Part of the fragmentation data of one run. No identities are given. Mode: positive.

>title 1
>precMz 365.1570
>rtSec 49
mz[114.0998] = 100
mz[117.0536] = 83
mz[176.0117] = 83
mz[176.9837] = 83
mz[188.0694] = 61
mz[204.0818] = 74
mz[205.0915] = 65
mz[243.0983] = 78
mz[250.0844] = 83
//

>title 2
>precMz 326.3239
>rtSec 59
mz[115.0745] = 6
mz[117.0958] = 11
mz[123.1164] = 5
mz[125.0964] = 6
mz[137.1345] = 6
mz[139.1099] = 5
mz[141.1629] = 6
mz[145.0419] = 6
mz[153.1297] = 10
mz[163.1491] = 5
mz[170.0310] = 5
mz[173.1431] = 5
mz[191.1832] = 5
mz[227.0800] = 4
mz[249.2560] = 5
mz[265.2578] = 5
mz[267.2671] = 18
mz[268.2717] = 6
mz[285.2787] = 100
mz[286.2814] = 22
mz[303.2858] = 21
mz[306.3162] = 5
//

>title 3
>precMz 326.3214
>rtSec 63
mz[95.0878] = 9
mz[103.0739] = 5
mz[109.1014] = 9
mz[123.1164] = 9
mz[125.0964] = 6
mz[137.1333] = 7
mz[139.1130] = 5
mz[207.2050] = 6
mz[209.0205] = 6
mz[209.0751] = 5
mz[216.0490] = 6
mz[219.1930] = 5
mz[235.2449] = 6
mz[249.2550] = 5
mz[267.2686] = 28
mz[268.2744] = 5
mz[280.1988] = 5
mz[285.2788] = 100
mz[286.2796] = 19
mz[287.2817] = 12
mz[303.2856] = 23
mz[305.2993] = 6
//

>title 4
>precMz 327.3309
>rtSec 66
mz[107.0839] = 5
mz[111.1171] = 5
mz[116.0769] = 7
mz[123.1167] = 5
mz[125.0964] = 10
mz[127.1491] = 5
mz[129.0949] = 6
mz[139.1122] = 5
mz[159.1393] = 5
mz[171.1371] = 5
mz[183.0912] = 6
mz[191.1803] = 6
mz[196.1716] = 8
mz[201.1821] = 9
mz[229.2135] = 5
mz[252.9819] = 5
mz[267.2696] = 13
mz[273.0267] = 6
mz[285.2784] = 100
mz[286.2811] = 32
mz[303.2893] = 20
mz[305.3148] = 6
//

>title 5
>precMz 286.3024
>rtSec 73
mz[95.0838] = 32
mz[103.0730] = 100
mz[104.0809] = 30
mz[111.0788] = 30
mz[118.0991] = 33
mz[124.1176] = 54
mz[125.0919] = 38
mz[127.1460] = 32
mz[131.1059] = 38
mz[135.1180] = 30
mz[139.0824] = 35
mz[149.0971] = 30
mz[151.1384] = 32
mz[153.1261] = 46
mz[165.1281] = 32
mz[173.1496] = 30
mz[177.1643] = 55
mz[191.1995] = 38
mz[223.2054] = 35
mz[243.2384] = 32
mz[245.1256] = 33
mz[247.2442] = 41
//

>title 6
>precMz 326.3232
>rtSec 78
mz[95.0839] = 9
mz[109.1002] = 16
mz[117.0906] = 10
mz[123.1138] = 17
mz[124.1244] = 8
mz[125.1320] = 9
mz[135.1112] = 15
mz[137.1385] = 9
mz[141.1676] = 10
mz[143.1065] = 8
mz[149.0438] = 8
mz[153.1617] = 8
mz[193.1981] = 8
mz[201.1935] = 12
mz[202.1839] = 8
mz[205.1809] = 9
mz[231.1704] = 8
mz[267.2643] = 21
mz[268.2842] = 8
mz[285.2795] = 100
mz[286.2837] = 38
mz[303.2906] = 21
//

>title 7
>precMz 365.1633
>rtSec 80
mz[118.0666] = 27
mz[132.0848] = 33
mz[146.0577] = 17
mz[157.0789] = 23
mz[164.0799] = 27
mz[188.0728] = 21
mz[205.0955] = 100
mz[231.1734] = 28
mz[281.0947] = 29
mz[286.2851] = 26
mz[336.9610] = 28
//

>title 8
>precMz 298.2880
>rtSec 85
mz[95.0849] = 13
mz[124.1200] = 8
mz[134.0826] = 6
mz[149.1361] = 6
mz[168.9104] = 7
mz[177.1160] = 6
mz[187.1718] = 7
mz[214.0257] = 8
mz[226.9819] = 7
mz[232.9817] = 7
mz[236.0904] = 7
mz[239.2368] = 5
mz[251.0412] = 6
mz[257.2482] = 100
mz[258.2524] = 14
mz[259.2549] = 4
mz[274.9258] = 6
mz[275.2573] = 10
mz[276.2666] = 5
mz[279.0586] = 11
//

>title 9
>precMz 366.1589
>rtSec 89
mz[131.0813] = 79
mz[165.0515] = 88
mz[167.0691] = 63
mz[183.1001] = 83
mz[243.0973] = 92
mz[250.1660] = 100
mz[285.2776] = 96
mz[319.1700] = 63
mz[333.1071] = 83
//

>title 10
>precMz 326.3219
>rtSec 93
mz[97.0991] = 4
mz[107.0861] = 4
mz[109.1028] = 7
mz[131.1019] = 4
mz[135.1159] = 5
mz[149.1330] = 5
mz[155.9945] = 5
mz[159.1440] = 5
mz[164.1513] = 4
mz[187.1663] = 6
mz[191.1795] = 5
mz[201.1852] = 4
mz[211.0288] = 5
mz[212.9393] = 4
mz[257.9074] = 7
mz[265.2482] = 6
mz[267.2676] = 11
mz[283.0516] = 4
mz[285.2788] = 100
mz[286.2829] = 22
mz[303.2897] = 16
mz[305.3018] = 4
//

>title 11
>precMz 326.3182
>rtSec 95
mz[109.1009] = 7
mz[111.1167] = 7
mz[117.0967] = 7
mz[123.1165] = 7
mz[125.1299] = 7
mz[156.0765] = 6
mz[165.1565] = 7
mz[169.1922] = 7
mz[173.1532] = 7
mz[181.1563] = 7
mz[187.1691] = 7
mz[189.1736] = 7
mz[201.1937] = 7
mz[215.2044] = 10
mz[216.2070] = 10
mz[219.1932] = 7
mz[243.2247] = 7
mz[267.2657] = 14
mz[285.2787] = 100
mz[286.2849] = 41
mz[303.2924] = 20
mz[309.2778] = 7
//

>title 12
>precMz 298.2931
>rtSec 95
mz[107.0882] = 7
mz[109.1011] = 8
mz[111.1293] = 7
mz[113.1314] = 7
mz[121.1041] = 9
mz[150.1406] = 8
mz[160.1463] = 9
mz[165.1590] = 7
mz[171.1348] = 7
mz[173.1485] = 8
mz[178.0620] = 7
mz[179.1779] = 7
mz[181.1607] = 7
mz[183.0969] = 8
mz[221.2289] = 7
mz[239.2372] = 31
mz[249.0543] = 8
mz[257.2473] = 100
mz[257.3171] = 9
mz[258.2509] = 32
mz[275.2589] = 31
mz[276.2557] = 7
//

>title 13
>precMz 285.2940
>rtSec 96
mz[103.0742] = 82
mz[107.0882] = 39
mz[109.0973] = 100
mz[111.0811] = 43
mz[121.1018] = 47
mz[126.1394] = 41
mz[139.1102] = 41
mz[145.1186] = 37
mz[149.1337] = 55
mz[159.1389] = 37
mz[177.1478] = 39
mz[177.1663] = 67
mz[179.1752] = 39
mz[182.1655] = 39
mz[201.1758] = 43
mz[209.1902] = 49
mz[215.2064] = 51
mz[221.1194] = 47
mz[243.2299] = 94
mz[247.2275] = 39
mz[267.1198] = 43
mz[283.1570] = 41
//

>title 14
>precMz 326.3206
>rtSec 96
mz[91.0545] = 4
mz[95.0859] = 7
mz[99.0819] = 4
mz[109.1019] = 4
mz[111.1236] = 4
mz[117.0910] = 5
mz[137.1340] = 8
mz[139.1060] = 4
mz[153.1642] = 5
mz[167.0191] = 5
mz[171.1373] = 5
mz[193.1914] = 5
mz[223.2056] = 5
mz[254.7212] = 5
mz[266.2500] = 5
mz[267.0776] = 4
mz[267.2701] = 22
mz[268.2727] = 11
mz[283.2490] = 4
mz[285.2782] = 100
mz[286.2840] = 23
mz[303.2889] = 18
//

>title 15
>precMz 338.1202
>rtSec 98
mz[111.0832] = 100
mz[186.9407] = 61
mz[253.0076] = 65
mz[257.2511] = 65
mz[322.9962] = 71
//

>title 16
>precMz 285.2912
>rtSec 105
mz[103.0766] = 83
mz[111.0811] = 57
mz[117.0838] = 45
mz[121.1018] = 79
mz[125.0951] = 64
mz[135.1143] = 81
mz[139.1141] = 72
mz[149.1312] = 41
mz[159.1371] = 100
mz[163.1492] = 43
mz[173.1522] = 68
mz[181.1547] = 81
mz[201.1855] = 51
mz[202.9997] = 45
mz[205.1810] = 81
mz[207.1765] = 43
mz[209.1845] = 51
mz[223.2038] = 51
mz[227.0867] = 47
mz[245.0792] = 43
mz[247.2437] = 68
mz[269.1676] = 43
//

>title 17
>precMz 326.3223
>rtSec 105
mz[101.0628] = 4
mz[103.0754] = 5
mz[111.1167] = 4
mz[123.1174] = 6
mz[125.0976] = 5
mz[125.1314] = 8
mz[131.0746] = 4
mz[141.1606] = 4
mz[183.1059] = 5
mz[234.0451] = 5
mz[245.8922] = 5
mz[247.2400] = 6
mz[254.2233] = 5
mz[265.2514] = 5
mz[267.2683] = 16
mz[268.2707] = 11
mz[269.2893] = 5
mz[285.2782] = 100
mz[286.2813] = 26
mz[287.2785] = 9
mz[303.2878] = 18
mz[304.2932] = 8
//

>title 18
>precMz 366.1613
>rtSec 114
mz[110.0713] = 81
mz[183.0898] = 100
mz[211.1039] = 69
mz[243.1347] = 66
mz[251.0065] = 84
mz[284.0090] = 66
mz[345.1709] = 75
//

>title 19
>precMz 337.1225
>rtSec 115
mz[173.9736] = 79
mz[209.0782] = 87
mz[240.2418] = 79
mz[252.9127] = 83
mz[284.1465] = 100
//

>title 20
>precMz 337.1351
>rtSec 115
mz[93.0458] = 50
mz[108.0780] = 50
mz[122.0598] = 53
mz[132.0963] = 63
mz[135.0789] = 50
mz[193.0986] = 55
mz[243.0665] = 55
mz[315.8895] = 53
mz[319.9306] = 61
mz[323.6754] = 58
mz[335.1425] = 53
mz[335.1846] = 100
//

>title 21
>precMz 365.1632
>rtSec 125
mz[134.0342] = 82
mz[159.0863] = 93
mz[167.0712] = 48
mz[171.0723] = 82
mz[195.1207] = 82
mz[226.9520] = 82
mz[232.0723] = 74
mz[243.0959] = 59
mz[257.0365] = 74
mz[257.1353] = 82
mz[274.9358] = 70
mz[282.0023] = 70
mz[292.7975] = 78
mz[306.1182] = 100
mz[325.1616] = 78
mz[350.1607] = 48
mz[363.3067] = 78
//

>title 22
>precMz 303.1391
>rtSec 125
mz[94.0408] = 10
mz[105.0712] = 7
mz[110.0734] = 7
mz[113.0637] = 8
mz[119.0865] = 8
mz[122.0358] = 14
mz[125.0720] = 9
mz[127.1461] = 8
mz[133.0692] = 9
mz[137.0583] = 100
mz[141.0921] = 8
mz[151.0707] = 9
mz[153.0510] = 8
mz[167.0757] = 8
mz[174.1308] = 9
mz[181.0655] = 8
mz[195.0956] = 8
mz[213.0466] = 7
mz[213.0873] = 7
mz[267.1230] = 10
mz[285.0788] = 8
mz[301.1122] = 9
//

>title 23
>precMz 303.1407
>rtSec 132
mz[94.0404] = 20
mz[106.0434] = 7
mz[107.0490] = 8
mz[122.0349] = 19
mz[130.0635] = 7
mz[131.0631] = 7
mz[131.9751] = 7
mz[137.0601] = 100
mz[143.0827] = 8
mz[143.1160] = 7
mz[146.0372] = 8
mz[151.0774] = 8
mz[152.0613] = 7
mz[153.0682] = 15
mz[160.0556] = 9
mz[193.0681] = 8
mz[213.0902] = 12
mz[215.1090] = 8
mz[219.1841] = 8
mz[225.0956] = 7
mz[255.0448] = 8
mz[273.1122] = 18
//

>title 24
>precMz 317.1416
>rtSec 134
mz[105.0324] = 4
mz[110.0337] = 3
mz[136.9477] = 3
mz[140.0855] = 4
mz[149.0602] = 10
mz[151.0701] = 3
mz[165.0224] = 4
mz[167.0705] = 4
mz[171.0710] = 3
mz[171.0993] = 100
mz[172.1048] = 3
mz[182.0532] = 7
mz[194.0550] = 6
mz[197.0814] = 13
mz[198.0895] = 3
mz[207.1020] = 3
mz[209.0819] = 14
mz[235.0969] = 4
mz[263.0895] = 6
mz[281.1005] = 6
mz[282.1052] = 4
mz[299.1164] = 5
//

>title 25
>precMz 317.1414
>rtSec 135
mz[105.0331] = 13
mz[119.0126] = 7
mz[123.0435] = 6
mz[136.0186] = 6
mz[148.9564] = 6
mz[149.0595] = 25
mz[150.0611] = 7
mz[152.0440] = 8
mz[171.0995] = 100
mz[172.1034] = 6
mz[182.0568] = 12
mz[185.0801] = 8
mz[194.0566] = 19
mz[195.0657] = 6
mz[197.0822] = 35
mz[203.0741] = 7
mz[209.0802] = 23
mz[222.0857] = 6
mz[227.0914] = 17
mz[251.0914] = 10
mz[263.0965] = 29
mz[264.0933] = 7
//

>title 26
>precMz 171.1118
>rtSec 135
mz[109.1013] = 63
mz[114.0891] = 57
mz[123.0765] = 66
mz[125.0983] = 37
mz[134.9448] = 57
mz[141.0542] = 66
mz[141.0896] = 69
mz[148.0188] = 71
mz[150.0113] = 66
mz[152.9501] = 100
//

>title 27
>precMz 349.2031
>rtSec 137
mz[96.0538] = 6
mz[99.0443] = 5
mz[109.0287] = 7
mz[110.0337] = 5
mz[120.0779] = 6
mz[124.0447] = 6
mz[125.0588] = 11
mz[133.1128] = 6
mz[139.0397] = 25
mz[141.0496] = 7
mz[153.0534] = 17
mz[178.0618] = 7
mz[183.0817] = 6
mz[185.0807] = 100
mz[186.0837] = 15
mz[187.0897] = 12
mz[209.1082] = 9
mz[211.0827] = 7
mz[221.0793] = 9
mz[223.0719] = 6
mz[236.1026] = 6
mz[263.1347] = 6
//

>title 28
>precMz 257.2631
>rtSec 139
mz[93.0688] = 47
mz[95.0845] = 75
mz[103.0746] = 67
mz[111.0801] = 42
mz[111.1166] = 44
mz[117.0908] = 93
mz[126.0991] = 45
mz[133.0629] = 73
mz[137.0583] = 87
mz[139.1139] = 58
mz[139.1528] = 44
mz[149.1327] = 67
mz[159.1361] = 60
mz[163.1465] = 56
mz[165.0899] = 100
mz[181.1578] = 40
mz[187.1685] = 42
mz[191.1034] = 51
mz[193.1367] = 49
mz[201.1794] = 45
mz[219.2095] = 69
mz[255.1202] = 87
//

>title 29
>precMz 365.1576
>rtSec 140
mz[139.0121] = 45
mz[191.0319] = 61
mz[207.1104] = 45
mz[229.0742] = 55
mz[241.0803] = 43
mz[242.1682] = 45
mz[275.0838] = 59
mz[310.6705] = 48
mz[313.0545] = 43
mz[352.6872] = 55
mz[363.1624] = 100
//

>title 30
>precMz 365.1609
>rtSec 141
mz[124.1111] = 35
mz[269.0793] = 29
mz[276.1533] = 33
mz[286.2750] = 30
mz[345.1006] = 33
mz[363.1617] = 100
//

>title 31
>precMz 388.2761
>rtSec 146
mz[95.0829] = 10
mz[107.0848] = 12
mz[123.0795] = 25
mz[133.0865] = 26
mz[149.0960] = 9
mz[151.1477] = 14
mz[161.1351] = 10
mz[162.1407] = 8
mz[163.1125] = 9
mz[177.1125] = 22
mz[189.1264] = 13
mz[207.1388] = 37
mz[208.1385] = 13
mz[221.1361] = 15
mz[225.1478] = 9
mz[239.1454] = 13
mz[265.1697] = 12
mz[284.1817] = 10
mz[323.2641] = 7
mz[327.1983] = 14
mz[371.2270] = 100
mz[372.2298] = 23
//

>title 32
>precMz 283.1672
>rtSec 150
mz[103.0745] = 26
mz[109.0308] = 27
mz[109.1025] = 46
mz[111.1145] = 30
mz[113.0552] = 27
mz[162.0336] = 29
mz[173.1475] = 27
mz[199.1123] = 29
mz[201.1850] = 40
mz[209.1527] = 31
mz[215.0769] = 31
mz[223.0956] = 31
mz[227.0732] = 30
mz[229.1224] = 27
mz[230.0925] = 36
mz[236.0748] = 31
mz[251.0849] = 69
mz[253.0832] = 32
mz[260.0875] = 45
mz[265.1456] = 32
mz[268.2605] = 42
mz[281.1356] = 100
//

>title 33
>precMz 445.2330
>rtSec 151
mz[91.0544] = 7
mz[105.0680] = 5
mz[124.0844] = 4
mz[146.1044] = 6
mz[147.0818] = 7
mz[158.0671] = 5
mz[159.1179] = 5
mz[171.0435] = 4
mz[189.0914] = 5
mz[193.0808] = 4
mz[201.1307] = 4
mz[211.1132] = 5
mz[217.1229] = 5
mz[224.0825] = 4
mz[235.1286] = 9
mz[247.1316] = 21
mz[248.1351] = 4
mz[265.1436] = 100
mz[266.1462] = 22
mz[267.1496] = 7
mz[335.1531] = 4
mz[443.2630] = 5
//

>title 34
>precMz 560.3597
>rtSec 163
mz[111.0437] = 8
mz[149.0607] = 8
mz[155.0645] = 8
mz[173.0750] = 9
mz[177.1113] = 8
mz[181.0485] = 19
mz[182.0474] = 8
mz[189.0886] = 8
mz[203.0731] = 8
mz[221.1360] = 9
mz[239.1456] = 9
mz[240.1675] = 9
mz[261.1324] = 10
mz[281.0446] = 10
mz[306.1630] = 10
mz[349.1833] = 11
mz[364.6718] = 10
mz[527.3053] = 10
mz[543.3002] = 100
mz[544.3004] = 14
mz[545.3040] = 19
mz[557.0366] = 10
//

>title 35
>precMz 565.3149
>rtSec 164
mz[149.0583] = 66
mz[197.0897] = 62
mz[215.1468] = 81
mz[247.1000] = 66
mz[247.1250] = 69
mz[253.0420] = 59
mz[255.1273] = 100
mz[257.0840] = 62
mz[293.1373] = 62
mz[321.1298] = 62
mz[325.2072] = 72
mz[337.1012] = 41
mz[338.1078] = 62
mz[365.1352] = 59
mz[467.1767] = 59
mz[478.0293] = 66
mz[545.3126] = 53
mz[547.2169] = 66
mz[558.1069] = 66
mz[563.1429] = 72
//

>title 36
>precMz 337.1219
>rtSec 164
mz[105.0324] = 61
mz[199.9573] = 58
mz[255.1432] = 58
mz[258.9011] = 67
mz[313.1495] = 100
//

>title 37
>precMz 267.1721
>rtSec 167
mz[105.0344] = 17
mz[107.0840] = 17
mz[129.0531] = 20
mz[137.1326] = 11
mz[153.0878] = 14
mz[196.0715] = 18
mz[227.0596] = 15
mz[231.1366] = 12
mz[247.2438] = 15
mz[249.1122] = 25
mz[249.1545] = 18
mz[265.1039] = 35
mz[265.1403] = 100
//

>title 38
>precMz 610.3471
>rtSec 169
mz[115.0873] = 38
mz[155.0671] = 44
mz[167.0679] = 40
mz[172.0566] = 50
mz[267.1587] = 40
mz[295.1494] = 62
mz[296.1544] = 48
mz[299.1420] = 54
mz[307.1589] = 44
mz[322.2033] = 38
mz[323.0425] = 44
mz[337.0997] = 38
mz[365.1354] = 100
mz[383.2170] = 46
mz[435.1695] = 81
mz[451.1506] = 52
mz[480.1272] = 50
mz[488.2159] = 38
mz[499.7088] = 38
mz[525.7545] = 62
mz[569.0477] = 50
mz[608.7787] = 48
//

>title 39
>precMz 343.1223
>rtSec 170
mz[97.0267] = 4
mz[105.0326] = 8
mz[108.0210] = 5
mz[115.0404] = 3
mz[127.0401] = 5
mz[138.0311] = 7
mz[140.0445] = 6
mz[141.0507] = 4
mz[145.0475] = 5
mz[151.0750] = 3
mz[153.0552] = 4
mz[155.0682] = 4
mz[163.0750] = 25
mz[164.0763] = 3
mz[181.0493] = 100
mz[182.0537] = 15
mz[199.0593] = 13
mz[277.0627] = 3
mz[283.0750] = 4
mz[325.0909] = 20
mz[341.1050] = 4
mz[341.1934] = 7
//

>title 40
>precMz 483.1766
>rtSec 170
mz[97.0658] = 6
mz[123.0479] = 6
mz[125.0253] = 6
mz[137.0571] = 9
mz[140.0457] = 11
mz[145.0515] = 6
mz[149.1312] = 6
mz[151.0382] = 15
mz[153.0546] = 8
mz[155.0721] = 7
mz[181.0496] = 100
mz[182.0550] = 10
mz[191.0870] = 6
mz[199.0582] = 12
mz[207.0657] = 9
mz[231.0631] = 12
mz[232.0661] = 6
mz[241.0744] = 8
mz[242.0804] = 6
mz[283.0850] = 12
mz[325.0923] = 12
mz[343.1027] = 10
//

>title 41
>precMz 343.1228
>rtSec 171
mz[97.0292] = 11
mz[105.0342] = 18
mz[110.0341] = 7
mz[123.0459] = 9
mz[127.0382] = 7
mz[140.0472] = 12
mz[153.0535] = 7
mz[155.0746] = 10
mz[163.0764] = 48
mz[164.0796] = 7
mz[177.1292] = 7
mz[181.0489] = 100
mz[182.0534] = 13
mz[201.0188] = 7
mz[269.0697] = 7
mz[273.1814] = 11
mz[311.1932] = 7
mz[313.1041] = 8
mz[325.0904] = 35
mz[326.1013] = 7
mz[341.1917] = 14
mz[341.2705] = 9
//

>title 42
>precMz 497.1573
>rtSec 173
mz[97.0650] = 6
mz[108.0174] = 4
mz[133.0508] = 4
mz[140.0454] = 6
mz[153.0546] = 4
mz[167.0717] = 5
mz[171.0721] = 4
mz[181.0495] = 100
mz[182.0516] = 17
mz[199.0587] = 13
mz[200.0603] = 8
mz[211.1066] = 4
mz[272.0946] = 4
mz[325.0947] = 4
mz[326.0940] = 7
mz[343.1009] = 28
mz[344.1128] = 7
mz[345.1012] = 5
mz[395.2504] = 4
mz[409.1131] = 4
mz[494.6813] = 4
mz[495.0971] = 4
//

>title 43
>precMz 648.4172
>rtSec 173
mz[125.0601] = 21
mz[161.1137] = 20
mz[167.0730] = 29
mz[182.0541] = 20
mz[200.8524] = 19
mz[239.1432] = 24
mz[249.1450] = 21
mz[305.1342] = 19
mz[305.1623] = 19
mz[308.1515] = 40
mz[337.1060] = 52
mz[365.1401] = 29
mz[437.2560] = 20
mz[473.1387] = 20
mz[558.9434] = 20
mz[570.1483] = 22
mz[596.1589] = 25
mz[631.3506] = 100
mz[631.4237] = 27
mz[632.3587] = 45
mz[634.3563] = 26
mz[646.2008] = 21
//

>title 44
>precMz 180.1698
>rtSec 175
mz[101.0955] = 12
mz[102.0927] = 5
mz[105.0304] = 7
mz[107.0706] = 89
mz[108.0724] = 5
mz[109.0737] = 6
mz[113.0362] = 6
mz[119.0018] = 5
mz[119.0531] = 10
mz[126.0435] = 21
mz[128.0579] = 6
mz[131.0381] = 6
mz[134.0963] = 5
mz[145.0160] = 10
mz[146.1246] = 5
mz[154.0753] = 30
mz[160.9901] = 7
mz[162.1171] = 5
mz[163.0266] = 8
mz[163.1336] = 100
mz[164.1375] = 17
mz[175.0617] = 9
//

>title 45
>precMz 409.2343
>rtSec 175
mz[84.9345] = 7
mz[111.0126] = 6
mz[113.0265] = 15
mz[129.0205] = 11
mz[131.0377] = 10
mz[147.0337] = 5
mz[151.0750] = 5
mz[175.0641] = 10
mz[185.1137] = 9
mz[201.0784] = 5
mz[227.1167] = 7
mz[227.1572] = 6
mz[247.0855] = 100
mz[248.0893] = 13
mz[260.0061] = 5
mz[261.1390] = 5
mz[264.0838] = 5
mz[265.0961] = 40
mz[266.1032] = 9
mz[304.1871] = 5
mz[363.2088] = 18
mz[390.1801] = 6
//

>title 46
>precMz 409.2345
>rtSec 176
mz[113.0279] = 17
mz[129.0263] = 10
mz[131.0362] = 17
mz[149.0487] = 16
mz[155.0399] = 9
mz[157.0508] = 16
mz[160.9851] = 9
mz[176.0328] = 9
mz[181.0482] = 8
mz[182.1011] = 9
mz[185.1171] = 9
mz[201.0808] = 19
mz[209.1183] = 10
mz[228.1695] = 9
mz[247.0837] = 100
mz[265.0973] = 37
mz[266.0939] = 10
mz[291.1523] = 9
mz[345.1007] = 9
mz[363.2049] = 15
mz[363.2952] = 8
mz[364.2090] = 11
//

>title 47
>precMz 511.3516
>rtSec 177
mz[105.0243] = 6
mz[135.0465] = 5
mz[153.0565] = 5
mz[163.0780] = 5
mz[171.0332] = 5
mz[181.0477] = 13
mz[183.0574] = 5
mz[185.1156] = 5
mz[225.0778] = 5
mz[228.0043] = 5
mz[267.1562] = 100
mz[268.1569] = 12
mz[269.1609] = 6
mz[276.0807] = 5
mz[323.1461] = 5
mz[345.1321] = 6
mz[349.0972] = 5
mz[351.1830] = 6
mz[359.1763] = 5
mz[406.1349] = 5
mz[467.2972] = 5
mz[489.1827] = 5
//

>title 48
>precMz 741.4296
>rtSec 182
mz[95.0509] = 46
mz[111.0453] = 46
mz[133.0874] = 61
mz[149.0583] = 49
mz[163.1339] = 100
mz[228.1363] = 56
mz[265.1076] = 93
mz[315.0910] = 54
mz[323.0529] = 46
mz[383.1597] = 49
mz[402.1618] = 49
mz[429.0754] = 51
mz[442.0959] = 49
mz[457.2177] = 51
mz[507.2923] = 51
mz[533.1146] = 46
mz[548.6921] = 46
mz[551.2659] = 51
mz[603.2281] = 54
mz[609.3130] = 54
mz[737.4323] = 83
mz[739.4456] = 73
//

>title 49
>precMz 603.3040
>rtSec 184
mz[171.0341] = 3
mz[193.1288] = 3
mz[209.0488] = 24
mz[227.0594] = 23
mz[228.0618] = 8
mz[245.0689] = 29
mz[246.0721] = 6
mz[263.0792] = 17
mz[264.0785] = 3
mz[265.1021] = 3
mz[365.1377] = 4
mz[413.2670] = 5
mz[415.1632] = 100
mz[415.4144] = 3
mz[416.1657] = 30
mz[417.1607] = 4
mz[418.1635] = 6
mz[419.1683] = 4
mz[433.1735] = 3
mz[434.1819] = 3
mz[591.9430] = 3
mz[601.0035] = 3
//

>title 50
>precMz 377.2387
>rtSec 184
mz[95.0606] = 7
mz[97.0996] = 8
mz[105.0955] = 6
mz[107.0860] = 9
mz[119.0603] = 6
mz[125.0960] = 20
mz[126.0958] = 6
mz[150.0640] = 11
mz[153.0902] = 6
mz[171.1010] = 100
mz[179.0712] = 7
mz[185.1101] = 10
mz[189.1121] = 85
mz[190.1154] = 10
mz[215.0317] = 6
mz[227.2333] = 7
mz[235.0838] = 6
mz[239.0964] = 6
mz[248.1397] = 58
mz[283.1315] = 6
mz[322.1067] = 7
mz[375.1957] = 9
//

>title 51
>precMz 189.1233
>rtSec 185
mz[93.0725] = 6
mz[95.0838] = 9
mz[97.1016] = 31
mz[98.1026] = 6
mz[107.0855] = 10
mz[116.0061] = 8
mz[116.9665] = 8
mz[121.9696] = 7
mz[125.0964] = 100
mz[126.1011] = 13
mz[135.0781] = 15
mz[139.9794] = 7
mz[142.9875] = 8
mz[145.0609] = 6
mz[147.0166] = 7
mz[153.0876] = 19
mz[164.0695] = 8
mz[167.9813] = 10
mz[171.1019] = 52
mz[172.1076] = 14
mz[177.0126] = 8
mz[187.1116] = 13
//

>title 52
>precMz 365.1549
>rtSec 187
mz[149.1360] = 64
mz[177.1106] = 85
mz[219.0870] = 94
mz[226.0661] = 58
mz[243.1112] = 79
mz[273.1517] = 70
mz[282.1423] = 82
mz[305.1377] = 73
mz[309.2124] = 39
mz[328.1041] = 79
mz[331.1795] = 58
mz[345.1707] = 70
mz[363.1908] = 100
//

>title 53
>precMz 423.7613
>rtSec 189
mz[109.0661] = 10
mz[227.0897] = 9
mz[250.1630] = 10
mz[252.1292] = 10
mz[265.1640] = 10
mz[274.1352] = 11
mz[283.1037] = 12
mz[296.1557] = 16
mz[321.1229] = 11
mz[391.1939] = 19
mz[399.2251] = 10
mz[404.2333] = 31
mz[404.7289] = 32
mz[412.7447] = 35
mz[413.2503] = 17
mz[413.7495] = 16
mz[415.2242] = 100
mz[415.7268] = 40
mz[416.7328] = 11
mz[421.1826] = 11
mz[421.2556] = 16
mz[421.7618] = 13
//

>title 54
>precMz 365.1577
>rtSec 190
mz[137.1316] = 54
mz[149.0171] = 60
mz[167.0757] = 63
mz[187.9668] = 71
mz[193.0986] = 60
mz[198.0699] = 57
mz[200.0840] = 54
mz[277.0594] = 63
mz[320.1119] = 57
mz[336.8918] = 57
mz[363.1436] = 63
mz[363.1870] = 100
//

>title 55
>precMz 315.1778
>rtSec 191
mz[105.0318] = 15
mz[105.0708] = 16
mz[106.0353] = 10
mz[107.0496] = 100
mz[108.0495] = 7
mz[119.0843] = 6
mz[121.0694] = 8
mz[133.0642] = 51
mz[149.0599] = 19
mz[150.0599] = 6
mz[153.0707] = 6
mz[177.0940] = 9
mz[190.9002] = 6
mz[191.1053] = 5
mz[213.1192] = 6
mz[228.0824] = 6
mz[233.1122] = 6
mz[251.1104] = 6
mz[274.0858] = 6
mz[279.1428] = 5
mz[281.1315] = 6
mz[300.1883] = 7
//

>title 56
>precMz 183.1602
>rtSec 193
mz[97.9687] = 11
mz[98.9750] = 11
mz[117.9803] = 12
mz[123.0447] = 14
mz[123.0806] = 14
mz[125.0608] = 16
mz[138.0783] = 11
mz[138.1040] = 12
mz[139.0402] = 12
mz[141.9546] = 13
mz[155.1412] = 14
mz[156.0713] = 16
mz[156.1390] = 100
mz[157.1377] = 11
mz[159.0459] = 13
mz[159.9681] = 22
mz[160.0706] = 11
mz[161.9450] = 17
mz[165.0515] = 13
mz[167.0600] = 12
mz[181.0962] = 14
mz[181.1230] = 14
//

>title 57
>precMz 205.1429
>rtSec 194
mz[97.0343] = 14
mz[105.9349] = 12
mz[141.0730] = 12
mz[177.1634] = 13
mz[178.1184] = 100
mz[179.1271] = 10
mz[188.0620] = 11
mz[189.1234] = 14
mz[196.1370] = 25
mz[199.1316] = 13
mz[202.0007] = 12
//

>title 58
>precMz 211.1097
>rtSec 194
mz[105.0328] = 45
mz[106.0372] = 8
mz[107.0839] = 4
mz[145.0705] = 4
mz[149.0592] = 100
mz[150.0356] = 4
mz[150.0607] = 17
mz[153.0878] = 4
mz[175.0632] = 4
mz[189.1104] = 5
mz[195.1036] = 4
//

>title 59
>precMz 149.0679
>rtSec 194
mz[105.0332] = 100
mz[106.0370] = 29
mz[145.0729] = 21
//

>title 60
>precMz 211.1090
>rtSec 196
mz[105.0337] = 35
mz[106.0358] = 8
mz[121.1017] = 3
mz[133.1058] = 3
mz[143.9974] = 3
mz[149.0365] = 3
mz[149.0599] = 100
mz[150.0636] = 16
mz[153.0878] = 3
mz[193.1592] = 3
mz[201.0919] = 3
mz[209.1555] = 5
//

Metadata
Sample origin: Homo sapiens
Instrument: maXis
Material: skin swab
Project: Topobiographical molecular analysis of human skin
